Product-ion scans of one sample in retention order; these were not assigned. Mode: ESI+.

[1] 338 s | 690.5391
84.1175 41
95.0859 39
109.1036 35
133.0813 61
178.1203 36
215.1955 58
219.1343 42
259.1702 38
271.1840 39
333.2140 39
348.2177 36
352.1987 38
363.1599 44
379.2506 38
399.7101 42
420.2674 50
673.4749 100
674.4727 76

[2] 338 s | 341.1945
105.0320 8
105.0689 12
115.0547 8
119.0844 7
133.0629 27
135.0807 16
136.9245 6
145.0628 15
147.0808 13
158.0725 8
163.0761 20
173.0952 16
191.1069 100
192.1099 22
295.1496 6
325.1422 25
326.1468 15
339.1097 7

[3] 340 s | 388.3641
139.1061 12
149.0184 24
159.0766 14
173.1328 13
253.1436 12
269.2495 100
270.2476 47
325.2768 9
327.2875 12
336.9358 12
355.2874 12
368.1821 12
369.1852 12
369.2713 8
374.2372 12
385.6654 11
386.2894 10

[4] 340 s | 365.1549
95.0472 34
98.9771 26
107.0861 25
149.1119 25
163.0782 28
189.1272 32
243.0965 29
262.1425 30
267.1492 29
267.1979 30
267.9720 26
273.1783 32
307.8913 30
322.1107 30
363.1539 100

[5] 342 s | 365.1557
105.0346 90
183.1679 95
191.1889 100
211.1445 100
243.1030 86
263.9095 90
277.2516 100
279.2215 100
309.2779 100
363.1547 62

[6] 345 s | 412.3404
113.0702 7
121.1019 4
137.0968 3
149.1338 3
159.0763 33
160.0764 4
171.1452 3
236.2372 3
237.2237 9
238.2227 4
351.2973 6
377.2793 6
377.3320 3
394.3031 4
395.2898 100
396.2962 26
397.2956 7
412.3414 7

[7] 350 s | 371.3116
116.0856 9
129.0651 68
130.0497 73
131.0564 16
147.0753 100
148.0571 9
148.0788 10
169.1250 7
207.2196 16
225.2206 12
242.2480 21
324.6670 7
325.2868 7
326.7408 8
353.2733 10
354.2632 11
356.0447 9
369.2615 7

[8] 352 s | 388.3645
100.9929 13
105.0651 13
132.1016 100
149.0217 13
150.0236 13
166.0596 14
175.1019 15
250.1127 12
258.9237 11
269.2491 13
283.2627 100
284.2694 27
290.9496 12
298.0221 15
301.1743 12
318.1549 12
377.0461 15
386.2510 13

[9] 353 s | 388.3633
114.0925 22
132.1013 100
136.1231 29
137.1294 22
149.0190 24
149.0731 22
150.1358 26
184.1783 22
199.1011 22
220.0241 28
221.9718 20
283.2605 67
284.2626 40
344.1598 23
347.9952 20
369.2648 17
377.2472 23

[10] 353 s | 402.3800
95.0840 33
121.0932 34
124.0071 38
149.0415 34
159.0788 34
163.0757 39
175.0557 41
225.2182 36
258.9143 41
283.2608 100
337.1512 34
338.0717 38
341.2426 69
367.2396 39
369.9191 39
388.2470 57
395.2677 36
400.3452 48

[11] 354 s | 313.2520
91.0546 37
105.0326 98
105.0693 41
106.0354 37
106.0848 49
107.0883 39
121.0984 43
131.0360 39
138.0903 39
141.0687 47
149.0594 100
161.1317 47
167.1067 47
200.8781 39
219.1845 39
241.1210 39
279.2331 63
311.3233 41

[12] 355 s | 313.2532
105.0355 11
105.0691 18
108.0904 14
149.0592 100
150.9870 14
193.1606 11
205.1154 19
255.2259 13
269.2589 16
289.8993 14
311.2598 13

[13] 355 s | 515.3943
124.0801 16
133.0862 31
177.1107 18
188.1004 13
215.1382 13
227.0927 13
275.2555 12
312.1900 12
332.2080 12
343.7552 26
351.1918 15
368.1657 13
387.2167 13
464.3580 12
487.3099 14
506.8516 100
507.3531 44
509.8372 27

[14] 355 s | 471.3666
133.0857 17
177.1106 7
221.1374 11
265.1752 6
289.1614 8
299.7290 7
333.1891 8
384.2361 7
392.7429 11
395.2248 13
454.3035 9
462.8269 100
463.3277 57
463.8295 16
464.3340 7
465.3020 32
465.8069 14
466.3025 8

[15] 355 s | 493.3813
133.0862 18
155.0968 11
229.2200 15
289.1618 20
322.2473 13
395.7251 10
404.2740 10
419.2200 15
437.3311 10
476.8177 11
484.8402 100
485.3392 83
485.8380 17
487.3146 40
487.8183 32
488.1896 12
490.3456 76
491.3466 31

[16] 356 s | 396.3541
117.0902 4
133.0848 29
141.1663 3
177.1113 18
178.1165 4
185.1876 9
186.1960 3
195.1221 6
221.1374 5
229.2154 16
239.1478 50
240.1486 6
241.1524 3
273.2455 11
291.2549 4
379.3047 100
380.3070 27
381.3169 6

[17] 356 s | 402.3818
221.1365 1
231.1387 1
283.2628 100
284.2659 16
285.2685 2

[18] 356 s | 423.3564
133.0852 69
134.0903 11
141.1656 14
142.1662 9
144.0729 8
177.1130 35
185.1895 13
186.1888 10
221.1396 18
229.2187 17
273.2432 11
283.1730 50
284.1723 10
307.2599 10
322.3098 100
323.3135 13
335.2712 11
365.1435 12

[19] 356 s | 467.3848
133.0865 100
139.0520 7
141.1642 27
177.1128 63
185.1894 34
195.1177 7
199.1205 7
229.2197 15
239.1455 11
273.2423 13
297.1782 7
310.1826 7
327.2002 35
328.2015 13
392.7564 8
423.3351 13
438.2544 8
449.1805 7

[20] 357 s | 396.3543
117.0933 3
124.0783 3
133.0844 32
141.1646 6
151.0930 4
175.1082 3
177.1122 11
195.1223 8
221.1360 5
229.2173 12
239.1482 41
241.1557 4
273.2400 9
291.2719 3
375.2492 3
379.3043 100
380.3084 17
381.3079 4

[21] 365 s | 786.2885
105.0312 33
163.0764 16
175.1344 11
177.1110 10
178.9991 19
196.0186 10
197.0129 10
215.0250 17
322.0605 9
323.0925 12
340.0693 14
385.1069 11
443.0729 9
444.0936 77
445.0995 16
446.0831 12
462.1047 100
783.4127 11

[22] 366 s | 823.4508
102.0687 4
135.0004 3
157.1014 4
197.1142 4
361.8907 4
365.1374 53
366.1402 20
400.1831 4
407.2337 3
428.2403 4
477.2868 4
481.2563 100
482.2586 42
483.2633 7
498.0813 5
584.5948 5
616.2580 4
617.2356 4

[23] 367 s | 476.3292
107.0465 7
135.0821 14
155.1019 9
158.0849 7
163.0750 19
173.0959 13
175.1109 9
181.1286 7
191.1083 100
192.1113 16
221.1373 8
277.1479 9
309.2059 41
323.1616 12
324.1657 7
355.7035 8
437.0902 8
459.2868 10

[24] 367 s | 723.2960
102.0558 4
105.0325 4
123.1165 3
130.0455 3
221.1579 4
229.1588 3
313.8434 4
365.1341 6
379.1471 7
381.1108 100
382.1121 37
383.1053 11
384.1074 6
384.2734 6
384.3489 4
414.0896 3
685.4376 4
721.4614 3

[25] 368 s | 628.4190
96.0889 8
105.0332 46
163.0759 100
164.0775 12
166.0084 8
184.1082 8
189.1299 8
190.1182 11
200.0110 8
204.9647 8
224.1126 8
265.9677 8
343.1479 24
370.1103 9
386.4232 8
450.1971 8
455.7318 10
472.3094 9

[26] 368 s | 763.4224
105.0323 6
107.0717 7
146.9791 7
164.0760 7
207.0821 6
215.0217 9
237.0354 6
283.0250 6
360.2212 6
365.1358 31
381.1108 6
381.2156 6
419.0723 6
421.1483 6
421.2332 100
422.2333 10
423.2402 8
435.0866 8

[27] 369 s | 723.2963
117.0774 4
189.1135 4
253.1657 4
276.9802 4
295.6929 5
325.2261 5
362.1205 5
365.1328 4
376.2745 4
381.1110 100
382.1151 28
383.1123 12
383.2912 5
384.1028 8
407.2258 4
485.3124 4
720.4835 4
720.5261 4

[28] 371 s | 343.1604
104.9999 5
105.0332 50
106.0365 3
132.9339 4
147.1181 4
163.0748 100
164.0775 10
165.0900 4
173.0961 4
173.1170 5
194.1138 4
293.1037 4
320.9199 4
325.3247 4
326.1409 4
327.2154 4
341.2961 4
341.3365 4

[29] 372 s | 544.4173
97.1010 21
133.0846 45
144.0747 24
146.0949 29
247.1751 23
265.1665 23
287.1739 21
328.7563 23
458.7902 36
489.3406 22
503.3776 21
526.3564 21
535.8752 100
536.3658 55
536.9964 22
538.3539 66
541.6782 21
542.4265 83

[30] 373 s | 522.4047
133.0859 19
146.0949 9
199.1541 10
221.1370 13
254.1534 9
287.2556 11
339.2913 16
353.2417 11
377.2109 11
395.2940 11
436.7759 11
513.8585 100
514.3596 57
514.8609 24
514.9968 13
516.3386 36
516.8278 19
519.2895 12

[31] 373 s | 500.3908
133.0849 18
155.0992 9
199.2018 9
243.2344 12
254.1439 9
265.1671 15
295.6949 12
341.1710 8
397.2491 9
483.3368 12
491.8466 100
492.3493 64
492.8508 17
493.3457 15
494.3220 46
494.8276 18
495.3308 13
498.3998 17

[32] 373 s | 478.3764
133.0849 15
134.0917 7
146.0901 6
177.1099 9
221.1386 8
298.7226 7
328.7541 8
331.7328 6
361.7430 7
392.7419 9
393.2483 13
462.3277 7
469.8351 100
470.3367 38
470.8396 15
472.3118 35
472.8134 27
473.3214 9

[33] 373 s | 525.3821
124.0801 13
133.0840 23
157.0814 12
221.1370 13
289.1628 14
306.7423 13
307.2425 13
309.2076 12
355.1484 13
419.2650 14
514.3588 43
514.8626 45
516.3372 29
517.3467 13
522.3723 100
522.8745 89
522.9636 12
523.3754 61

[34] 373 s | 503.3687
124.0801 15
133.0857 30
210.1142 18
221.1377 25
227.2017 21
375.1951 19
406.2470 23
415.2562 17
417.2382 19
491.8453 42
492.3460 60
492.8488 43
493.3466 18
494.3232 89
494.8259 57
500.3608 100
500.8617 78
501.3576 40

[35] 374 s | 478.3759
133.0894 12
227.1999 12
284.1430 13
287.2480 15
384.2413 15
392.7510 15
394.1683 16
395.2218 16
397.2571 12
441.2981 10
458.2743 10
469.8329 100
470.1985 12
470.3376 73
470.8374 25
472.3098 73
472.8100 28
473.8042 11

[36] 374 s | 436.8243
133.0839 48
177.1099 28
199.1255 24
284.7197 21
340.2058 25
348.7224 20
351.2025 35
351.6976 30
362.2258 26
417.2843 21
425.8084 72
426.3117 66
426.8060 30
428.2852 100
428.7876 78
434.3221 38
434.8206 36
435.3224 27

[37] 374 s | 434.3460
133.0840 13
177.1080 7
221.1385 8
227.1975 6
243.2265 7
269.1870 6
340.2074 22
348.7248 6
349.2188 16
351.1964 14
351.7018 10
403.7954 6
417.2906 10
425.8089 100
426.3101 56
426.8093 12
428.2861 94
428.7907 29

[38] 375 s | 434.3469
133.0849 18
177.1102 12
227.1976 8
232.1290 8
284.7232 8
340.2086 13
349.2249 14
351.1986 16
351.7016 9
393.1595 9
411.1708 15
417.2919 9
417.8101 8
425.8086 100
426.3082 49
428.2863 71
428.7911 11
429.2928 12

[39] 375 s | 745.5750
133.0860 52
177.1130 55
221.1402 23
227.2019 100
228.2043 24
243.2318 29
245.1353 15
265.1659 27
309.1911 28
365.1318 23
367.1480 16
437.3657 19
441.2650 26
571.6025 16
585.2753 16
591.3546 45
701.5139 18
729.5003 31

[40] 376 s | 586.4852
133.0842 21
177.1120 17
199.2070 12
210.1318 7
221.1371 14
243.2318 16
265.1640 24
287.2574 19
301.1360 14
331.2824 6
353.2155 6
371.2270 14
375.2995 6
415.2582 24
567.4419 7
569.4265 100
570.4275 57
571.4283 17

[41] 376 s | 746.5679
92.9482 2
127.1127 2
131.0702 2
133.0869 9
163.0224 2
177.1133 8
221.1331 3
227.2003 100
228.2043 18
265.1567 3
285.1798 3
287.2566 5
353.2209 2
365.1435 4
679.4637 3
707.4634 2
729.4995 13
730.5116 4

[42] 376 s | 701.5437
133.0883 6
139.0897 3
155.1780 4
177.1122 8
199.2022 3
221.1362 3
225.1855 3
227.2002 100
228.2047 16
243.2312 4
265.1649 3
287.2552 3
309.1891 3
353.2250 3
503.3069 3
685.4748 11
686.4811 4
687.4843 3

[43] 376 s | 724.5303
124.0869 21
134.0873 18
177.1146 22
205.1442 18
221.1374 19
227.1049 18
227.2019 100
275.1548 17
285.0154 17
297.2336 17
327.1978 17
359.2812 25
542.3363 18
636.8710 19
675.1499 19
697.2416 23
720.5256 37
721.5402 20

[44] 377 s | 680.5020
133.0874 22
145.1024 17
167.0938 17
175.1110 21
177.1109 23
224.1336 18
227.0870 19
227.1999 100
239.1300 20
337.1073 46
338.1163 32
365.1358 80
404.2466 21
427.2621 19
457.3198 33
458.3364 28
676.5043 18
677.5054 18

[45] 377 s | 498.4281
133.0869 17
177.1122 11
199.2074 6
221.1382 10
239.1494 6
243.2337 10
244.2315 7
265.1660 7
287.2587 7
288.2572 4
309.1945 5
327.2003 29
328.2022 7
393.3227 5
481.3735 100
481.4338 4
482.3754 27
483.3799 12

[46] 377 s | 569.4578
109.1016 2
133.0854 6
155.1764 1
177.1133 4
178.1152 1
221.1362 1
227.2009 100
228.2048 18
243.2312 3
271.2294 1
287.2607 1
301.1393 1
302.1442 2
359.2789 4
415.2533 2
553.3955 31
554.3975 12
555.4031 2

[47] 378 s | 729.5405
111.1169 6
132.1216 6
177.1104 6
178.1311 6
183.1735 7
222.0254 7
227.2013 100
228.2043 27
253.0806 6
287.1576 7
297.9265 6
309.1908 9
310.1985 6
323.2147 6
353.2106 8
404.3187 6
663.4298 14
664.4366 8

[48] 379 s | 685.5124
112.8399 4
117.0926 5
133.0840 8
162.0036 5
177.1119 8
191.0709 5
219.1140 8
221.1346 5
222.1489 5
227.1997 100
228.2037 23
255.2296 5
275.1043 6
307.2606 6
309.1943 9
359.2917 8
553.4028 7
619.4043 7

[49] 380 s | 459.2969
97.0658 49
100.9909 41
119.0822 41
135.0767 41
211.0665 47
228.1937 49
233.0668 43
252.1498 100
274.1555 51
280.0194 51
317.1984 41
363.1363 41
457.2767 61

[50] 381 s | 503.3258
131.0724 93
133.0854 68
140.8916 68
149.9799 75
171.8716 89
199.1769 82
245.1510 71
251.0768 71
307.1871 75
331.1872 71
343.2384 86
365.1510 82
368.8263 82
379.3198 71
381.1963 71
459.2572 75
475.3042 71
501.4085 100

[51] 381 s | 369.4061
186.9299 21
245.8955 17
252.2366 16
271.1055 16
284.1399 16
317.8148 16
324.3258 100
325.3299 39
327.1848 17
343.2016 19
367.1330 17

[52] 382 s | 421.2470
112.0871 4
113.0912 4
118.0733 4
227.2006 72
227.2404 4
228.2034 14
239.1503 4
320.2828 4
321.2815 3
341.2662 100
341.3520 3
342.2664 20
350.1533 4
407.3288 7
419.2785 6

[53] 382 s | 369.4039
114.0914 28
153.0905 22
197.8966 25
221.9362 23
258.2300 22
324.3244 100
325.3312 57
327.1852 24
328.2017 23
345.2078 24
367.1412 15
367.3185 20

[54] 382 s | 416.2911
131.9867 8
133.0825 7
134.0895 8
139.0474 7
141.0095 9
141.1111 7
145.1019 8
151.0953 32
169.1897 6
170.1971 6
213.2209 7
271.1527 16
283.2655 10
297.2745 7
309.2778 7
319.2844 100
320.2877 11
336.3058 7

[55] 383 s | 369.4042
105.0346 21
116.9677 20
188.0815 25
207.2138 21
227.1280 46
263.2415 21
312.0639 20
315.8862 22
320.9380 22
324.3279 100
325.3286 19
326.0299 23
340.0780 21
344.3148 21
345.2121 14
352.3631 21
353.2631 24
367.1354 49

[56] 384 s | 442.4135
133.0869 23
137.1155 13
169.1975 12
175.0926 13
177.1108 11
228.2059 12
229.2191 15
236.9896 11
242.9521 13
309.2807 62
310.2809 27
319.2236 12
319.2876 13
363.3086 100
364.1299 12
371.2052 13
439.3588 12
439.8507 12

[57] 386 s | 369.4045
104.0608 29
121.0647 39
133.0867 26
136.9199 35
166.0750 26
171.9889 25
185.0427 28
209.1299 34
227.1330 56
244.1775 26
324.3259 100
325.3404 26
335.1681 25

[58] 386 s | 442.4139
133.0860 21
157.1302 10
162.1021 12
177.1111 30
195.1232 18
195.1679 12
227.1996 13
257.2423 15
297.2368 11
309.2784 100
310.2819 17
315.1700 12
363.3099 76
364.3123 22
371.1912 16
381.1689 19
432.2115 11
440.7305 11

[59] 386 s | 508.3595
171.0567 13
200.0644 12
202.1593 14
205.0216 12
228.2027 17
232.1419 13
245.1353 12
269.7975 13
282.8242 12
283.2055 13
307.7901 14
309.2775 100
310.2765 30
376.3015 13
401.1542 14
428.3741 21
462.1587 18
480.2929 13

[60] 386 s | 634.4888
103.0512 17
126.0657 17
133.0865 18
135.0780 20
149.1046 17
160.1312 18
192.7783 20
245.1384 21
247.2142 29
248.2063 17
291.2324 21
339.1559 42
397.3128 18
435.7776 21
617.4282 100
618.4202 33
619.4286 28
619.4703 25

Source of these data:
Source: Homo sapiens
Instrument: maXis
Preparation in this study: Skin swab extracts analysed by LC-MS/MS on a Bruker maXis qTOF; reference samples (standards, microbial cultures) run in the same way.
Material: skin swab
Title: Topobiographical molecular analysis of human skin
